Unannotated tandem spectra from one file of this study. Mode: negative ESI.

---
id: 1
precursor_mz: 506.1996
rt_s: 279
m_z: [117.0196, 444.2115, 460.1964, 462.2217, 506.2017]
i: [30, 22, 100, 29, 71]

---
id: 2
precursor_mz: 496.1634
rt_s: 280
m_z: [117.0195, 314.1847, 427.1268, 458.1903, 496.1632]
i: [10, 9, 6, 45, 100]

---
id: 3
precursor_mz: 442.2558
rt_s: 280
m_z: [383.0769, 384.0800, 385.0827, 413.1967, 414.1996, 442.2558]
i: [100, 24, 4, 85, 23, 45]

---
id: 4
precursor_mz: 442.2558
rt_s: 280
m_z: [86.0247, 158.1187, 196.1218, 398.2300, 442.2577]
i: [21, 53, 10, 100, 8]

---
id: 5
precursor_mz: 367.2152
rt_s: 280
m_z: [94.9808, 367.2164]
i: [12, 100]

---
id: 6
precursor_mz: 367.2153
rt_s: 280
m_z: [94.9808, 175.0275, 176.0354, 367.2159]
i: [12, 17, 36, 100]

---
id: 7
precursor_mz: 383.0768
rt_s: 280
m_z: [383.0770]
i: [100]

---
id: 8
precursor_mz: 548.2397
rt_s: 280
m_z: [548.2396]
i: [100]

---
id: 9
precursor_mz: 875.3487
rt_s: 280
m_z: [355.1548, 356.1581, 373.1654, 374.1685, 419.1714, 439.1376, 875.3487]
i: [100, 24, 21, 5, 6, 6, 10]

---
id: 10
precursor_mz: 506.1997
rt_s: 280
m_z: [460.1964]
i: [100]

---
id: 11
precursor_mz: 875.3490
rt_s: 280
m_z: [255.1390, 355.1554, 373.1653, 417.1541]
i: [17, 100, 48, 25]

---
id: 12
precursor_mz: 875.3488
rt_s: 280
m_z: [117.0195, 255.1391, 267.1754, 355.1552, 373.1653, 417.1552]
i: [7, 16, 7, 100, 51, 33]
